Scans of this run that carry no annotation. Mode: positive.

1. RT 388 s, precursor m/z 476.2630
107.0809; 40
119.0833; 55
131.1001; 38
155.1080; 38
157.1264; 52
161.1306; 165
167.1379; 50
171.1150; 52
175.1423; 85
176.9913; 38
177.1592; 67
191.0459; 57
194.9967; 215
203.1739; 42
231.1745; 39
313.2656; 541
314.2650; 66
327.6712; 49
337.2658; 90
338.2627; 42
339.2820; 339
353.2574; 47
415.2119; 237
433.2219; 999
434.2299; 263
449.1908; 73
450.1838; 43
455.3004; 51

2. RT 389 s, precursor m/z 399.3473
296.2870; 999
297.2908; 214

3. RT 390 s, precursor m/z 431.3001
93.0693; 50
95.0837; 75
106.0469; 438
112.0698; 49
116.0321; 231
121.0983; 118
133.0996; 57
137.1224; 56
145.0579; 999
149.1310; 91
161.1269; 74
163.0658; 57
163.1428; 67
175.1440; 54
195.1695; 45
199.1437; 48
233.2201; 171
251.2290; 258
271.1954; 47
280.2560; 479
281.2589; 110
298.2668; 117
308.2445; 55
326.2610; 79
395.2803; 94
396.2825; 60
413.2937; 99
428.2963; 48

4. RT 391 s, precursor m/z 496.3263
104.1050; 138
124.9973; 50
184.0683; 999
185.0717; 54
313.2654; 44
478.3153; 37
496.3261; 114

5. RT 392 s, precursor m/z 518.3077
104.1052; 195
146.9775; 161
313.2647; 234
314.2675; 39
415.2143; 32
459.2352; 999
460.2390; 222
461.2391; 36
518.3085; 105

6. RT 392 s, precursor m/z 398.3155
96.0876; 53
118.0823; 44
123.1195; 84
124.0755; 82
137.1298; 88
139.0461; 59
141.0964; 43
147.0293; 57
148.9981; 45
157.0984; 49
159.1117; 188
161.0228; 51
174.0431; 62
175.1437; 53
191.1363; 61
229.1899; 59
236.9698; 45
239.2268; 61
249.1819; 56
255.9945; 103
261.1206; 50
268.7797; 54
275.1912; 122
289.9587; 47
296.2878; 999
297.2918; 243
327.2259; 49
370.2019; 45

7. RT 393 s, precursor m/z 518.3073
104.1049; 340
105.1099; 32
146.9774; 245
179.0298; 30
184.0692; 212
256.2529; 55
257.2639; 35
313.2631; 240
314.2688; 40
415.2041; 42
459.2366; 999
460.2383; 318
461.2411; 36
476.1965; 36
479.2999; 94
480.2924; 34
515.3578; 43
516.3610; 40
518.3065; 90

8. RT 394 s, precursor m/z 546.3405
95.0612; 36
104.1070; 49
123.0833; 33
124.9974; 137
140.0681; 43
146.9754; 101
159.1154; 31
184.0685; 999
184.1199; 36
185.0728; 52
194.9945; 44
235.0327; 32
256.2553; 56
275.1894; 34
339.2794; 145
441.2209; 35
442.2357; 39
459.2343; 121
485.2475; 86
486.2548; 51
507.2946; 32
527.3174; 32
531.2825; 80
544.3952; 48
546.3459; 87

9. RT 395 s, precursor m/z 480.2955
95.0844; 42
97.0995; 32
155.0057; 44
173.0156; 31
265.2443; 40
308.2865; 220
309.2900; 51
339.2801; 999
340.2832; 194

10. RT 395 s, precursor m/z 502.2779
97.0999; 57
109.1005; 40
110.0993; 40
120.9651; 103
161.1237; 42
170.0561; 56
192.9554; 38
194.9982; 217
196.0035; 65
313.2647; 142
339.2819; 464
340.2899; 66
341.2869; 43
361.2573; 51
379.2738; 59
433.1614; 41
441.2227; 316
459.2339; 999
460.2364; 318
461.2321; 48
468.8084; 38
470.8344; 40
471.3045; 44
475.2023; 129
476.1982; 44
485.3100; 44
499.3619; 71
500.3356; 63

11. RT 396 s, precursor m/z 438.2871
140.0653; 134
155.0062; 44
266.2777; 999
267.2808; 183
284.2872; 216
285.2908; 45
364.2505; 51
420.2751; 36
438.2867; 49

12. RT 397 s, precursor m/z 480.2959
109.0989; 39
149.0936; 51
165.0871; 92
265.2444; 57
308.2850; 173
309.2867; 32
339.2800; 999
340.2826; 245
341.2881; 60
477.2883; 35

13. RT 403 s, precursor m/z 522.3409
104.1050; 154
124.9972; 57
184.0683; 999
185.0713; 58
339.2795; 37
504.3295; 37
522.3405; 107

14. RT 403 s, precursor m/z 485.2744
98.9820; 35
104.1054; 136
124.9974; 103
155.0075; 114
173.0163; 46
184.0680; 284
185.0709; 52
239.2314; 40
313.2650; 999
314.2679; 206
315.2696; 32
482.3460; 86

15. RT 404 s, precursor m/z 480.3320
86.0963; 60
104.1047; 469
105.1089; 31
124.9967; 398
166.0577; 49
181.0208; 237
184.0687; 999
185.0694; 44
240.0933; 204
480.3320; 486

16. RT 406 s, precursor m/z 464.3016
98.9801; 42
109.0979; 58
189.1646; 34
292.2925; 999
293.2943; 125
310.3017; 245
390.2627; 31
446.2906; 54
447.2867; 31
462.3265; 135
464.3031; 144

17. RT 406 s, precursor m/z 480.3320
98.9819; 56
99.0783; 37
104.1055; 267
124.9986; 232
155.0050; 78
163.1110; 31
175.1501; 39
181.0209; 365
184.0682; 999
185.0710; 42
240.0930; 199
480.3309; 302

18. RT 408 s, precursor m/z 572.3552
93.0664; 30
104.1043; 116
124.9994; 47
184.0694; 999
185.0759; 41
570.4266; 42
572.3574; 116

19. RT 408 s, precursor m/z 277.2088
121.0249; 52
122.0330; 60
125.1272; 53
139.9992; 68
149.0198; 999
149.0972; 71
150.0126; 136
156.0913; 46
161.0752; 50
171.1132; 105
199.0997; 47
209.1255; 45
216.0913; 56
221.1202; 55
239.9510; 57
243.0876; 47
260.1301; 55
274.8872; 54

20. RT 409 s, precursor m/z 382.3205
308.3218; 84
318.3078; 130
319.3120; 32
336.3170; 999
337.3194; 158

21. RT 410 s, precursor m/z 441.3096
98.0549; 62
115.0352; 77
119.0846; 65
121.0954; 98
126.0564; 53
126.1028; 35
133.1009; 59
138.0542; 45
140.0662; 46
144.0606; 117
145.0800; 47
149.1234; 44
158.0774; 57
158.0982; 42
173.1237; 60
185.1275; 54
191.0902; 37
191.1823; 53
193.1440; 40
203.0617; 62
213.1521; 36
227.1767; 54
237.1593; 35
247.1396; 38
349.2663; 38
423.3229; 62
439.3010; 36
441.3066; 999

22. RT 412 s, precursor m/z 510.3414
86.0979; 33
98.9838; 52
104.1055; 267
124.9988; 78
135.1141; 54
155.0063; 95
173.0160; 37
184.0682; 999
185.0713; 52
265.2451; 45
327.2824; 35
339.2804; 759
340.2810; 185
492.3321; 35
508.3592; 160
510.3416; 87

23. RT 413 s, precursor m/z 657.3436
98.9822; 365
109.0261; 251
127.0359; 119
140.9906; 47
155.0066; 288
171.0014; 159
173.0156; 295
183.0006; 148
207.0001; 999
208.0051; 60
225.0111; 151
243.0204; 324
245.0363; 110
281.0346; 331
282.0368; 46
299.0461; 68
317.0547; 432
318.0551; 47

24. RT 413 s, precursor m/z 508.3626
86.0969; 34
97.0970; 33
104.1049; 626
121.0990; 39
124.9972; 176
155.0054; 63
173.0180; 49
181.0244; 41
184.0685; 999
185.0731; 43
240.0929; 40
265.2423; 45
339.2787; 636
340.2839; 43
506.3415; 83
508.3630; 472

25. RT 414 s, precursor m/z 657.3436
97.0274; 41
98.9822; 429
99.0422; 31
109.0262; 353
127.0352; 146
140.9916; 96
145.0469; 71
155.0061; 197
171.0006; 183
173.0165; 401
183.0012; 148
207.0001; 999
208.0040; 68
225.0096; 207
243.0201; 384
245.0340; 38
263.0260; 32
281.0356; 420
299.0435; 63
317.0544; 382
318.0591; 69

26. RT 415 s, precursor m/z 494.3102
173.0143; 34
322.3023; 176
323.3031; 39
353.2947; 999
354.2995; 190

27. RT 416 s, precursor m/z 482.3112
107.0863; 31
155.0042; 36
184.0684; 54
217.1506; 33
240.0949; 33
283.2587; 32
303.2826; 55
308.2889; 46
309.2964; 90
310.3012; 86
339.2771; 239
340.2802; 54
341.2952; 999
342.2978; 158
353.1841; 35
428.2046; 32
465.3772; 33

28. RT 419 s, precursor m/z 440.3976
95.0848; 42
102.0896; 98
113.0686; 93
115.0874; 40
135.1136; 42
149.1276; 44
159.0723; 145
283.2552; 669
284.2579; 162
300.2825; 109
301.2800; 32
340.3104; 999
341.3150; 195
440.3947; 411

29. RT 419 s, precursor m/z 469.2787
93.0697; 39
98.9817; 335
99.0542; 38
109.1003; 45
149.1301; 42
152.0810; 39
155.0052; 999
156.0095; 110
158.0564; 155
159.1150; 48
161.0624; 40
173.0155; 113
182.9209; 45
187.1431; 55
189.1574; 67
201.1581; 56
209.1189; 40
211.1399; 39
233.0094; 46
278.2704; 50
325.6784; 49
345.1832; 38
353.1898; 41
423.3246; 104
446.0283; 45
449.2451; 60
467.2869; 43
467.3233; 51

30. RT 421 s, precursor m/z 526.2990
98.9833; 62
155.0064; 90
173.0171; 91
267.2623; 39
341.2953; 999
342.2993; 202
354.2893; 139
421.2551; 33

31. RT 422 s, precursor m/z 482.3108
155.0045; 33
310.3022; 260
311.3058; 47
341.2956; 999
342.2991; 223

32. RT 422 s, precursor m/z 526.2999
98.9827; 44
155.0067; 105
173.0171; 96
267.2600; 34
341.2955; 999
342.2987; 222
354.2899; 121
355.2917; 31

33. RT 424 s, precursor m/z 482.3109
95.0843; 43
109.0986; 58
155.0054; 39
267.2642; 32
310.3034; 587
311.3056; 178
317.2356; 46
323.2460; 32
324.3239; 83
341.2954; 999
342.2978; 228

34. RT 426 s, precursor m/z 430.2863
93.0605; 40
102.0530; 38
107.0831; 50
126.0519; 55
126.0827; 43
135.1153; 73
149.0220; 103
159.1146; 40
161.1257; 83
163.1421; 42
166.0506; 303
168.0424; 37
199.1389; 53
264.2567; 47
265.2557; 45
271.2040; 41
320.2810; 257
320.3228; 44
321.2864; 49
324.3154; 999
325.3208; 517
326.3223; 124
336.1995; 44
355.2448; 53
366.2889; 993
367.3002; 180
368.2997; 60
414.3231; 43

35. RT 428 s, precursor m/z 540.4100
102.0881; 91
123.1144; 132
198.9713; 40
283.2553; 416
284.2561; 91
340.3118; 999
341.3139; 187
342.3176; 50
540.4127; 165

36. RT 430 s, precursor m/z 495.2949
98.9823; 240
99.0138; 31
116.9880; 58
123.0495; 32
140.1016; 39
155.0063; 999
156.0133; 32
161.1278; 46
173.0172; 40
174.1328; 31
184.0738; 145
187.0654; 31
213.0493; 35
229.0371; 53
240.0807; 35
242.9467; 34
350.3315; 42
353.1167; 31
456.1728; 32
480.3741; 35
495.2925; 35

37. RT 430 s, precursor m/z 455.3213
115.0336; 124
199.1324; 7
363.2749; 25
364.2801; 14
436.3078; 12
452.3029; 38
453.3037; 19
455.3209; 999

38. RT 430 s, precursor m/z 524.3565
104.1052; 119
124.9965; 44
184.0681; 999
185.0710; 50
341.2955; 53
506.3464; 47
524.3572; 131

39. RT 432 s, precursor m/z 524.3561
104.1046; 145
124.9970; 52
184.0681; 999
185.0711; 54
341.2947; 48
506.3466; 37
524.3554; 109

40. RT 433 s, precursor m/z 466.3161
155.0062; 38
294.3069; 999
295.3099; 193
312.3172; 213
313.3199; 42
392.2816; 48
448.3052; 36
466.3146; 62

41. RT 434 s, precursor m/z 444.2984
119.0461; 143
123.0407; 112
136.0716; 999
137.0738; 43
147.0401; 105
165.0504; 749
165.0851; 66
166.0519; 47
182.0751; 306
183.0762; 67

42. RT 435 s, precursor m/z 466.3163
155.0051; 69
294.3073; 999
295.3103; 222
312.3173; 228
313.3226; 38
392.2789; 69
448.3073; 59
466.3181; 71

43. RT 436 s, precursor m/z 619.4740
287.9390; 49
292.9194; 33
321.2304; 999
322.2342; 214
331.9408; 30
393.9579; 84
413.9629; 36
415.9611; 52
455.9756; 49
457.9628; 33
475.9808; 83
477.9749; 166
539.9954; 479
558.0060; 103

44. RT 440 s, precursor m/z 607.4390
106.0465; 21
112.0399; 16
144.0049; 25
159.0146; 17
161.0233; 22
163.0650; 25
173.0412; 19
201.0296; 28
202.0468; 22
230.0663; 16
244.0882; 36
246.0493; 20
256.0847; 46
264.0594; 16
270.0555; 17
288.0573; 36
293.2072; 27
306.0684; 248
307.0673; 50
321.2341; 43
322.2367; 22
337.2262; 335
338.2275; 79
376.3083; 16
481.3707; 20
539.1490; 17
569.2747; 18
607.4390; 999

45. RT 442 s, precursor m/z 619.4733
321.2306; 999
322.2339; 190
331.9434; 37
351.9522; 34
393.9597; 33
413.9653; 40
455.9774; 41
477.9747; 56
539.9882; 188
558.0023; 47

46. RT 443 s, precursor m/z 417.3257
91.0532; 123
93.0650; 192
117.0690; 250
128.0602; 191
129.0667; 304
131.0826; 307
135.1143; 193
137.0575; 999
138.0621; 132
145.0984; 272
147.1149; 148
157.0996; 180
159.1136; 312
171.1120; 357
172.1205; 129
173.1253; 209
183.1120; 304
185.1273; 331
187.1576; 128
188.0644; 386
191.1055; 136
197.1292; 210
199.1424; 322
211.1426; 272
213.1566; 191
227.1733; 147
239.1722; 157
295.2353; 189

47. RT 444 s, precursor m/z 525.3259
79.0535; 36
104.1042; 46
115.0704; 29
127.0323; 26
175.0988; 28
177.1030; 35
181.1012; 28
184.0686; 82
197.1214; 31
204.9925; 44
208.1432; 26
210.1047; 28
233.0550; 26
237.1588; 31
244.1671; 28
245.1038; 26
280.9083; 29
290.0846; 28
309.3135; 26
341.3111; 67
342.2954; 35
415.2253; 27
434.2158; 28
477.3000; 27
493.2172; 34
522.3320; 28
523.4721; 32
525.3250; 999

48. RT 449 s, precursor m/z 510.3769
104.1049; 121
124.9967; 32
155.0066; 116
173.0190; 32
181.0169; 39
184.0667; 167
247.0484; 50
267.2690; 35
341.2958; 999
342.2983; 86
508.3581; 52
510.3786; 111

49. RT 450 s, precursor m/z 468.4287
102.0899; 85
311.2862; 659
312.2874; 112
328.3090; 110
329.3178; 33
368.3418; 999
369.3482; 152
456.2585; 30
468.4262; 239

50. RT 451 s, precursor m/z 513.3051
341.2971; 137
391.1412; 46
511.1955; 999

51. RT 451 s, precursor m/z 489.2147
103.0500; 40
105.0681; 999
106.0699; 87
111.0397; 38
119.0459; 145
121.0628; 68
249.1043; 125

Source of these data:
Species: Mus musculus
Acquired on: impact
Health: healthy
Material: caecum tissue
Extract: methanol-water (1:1)
Method: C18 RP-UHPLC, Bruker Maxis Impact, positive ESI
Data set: SEED Grants - Intestinal FXR agonism protects against colon cancer via secondary metabolites communication
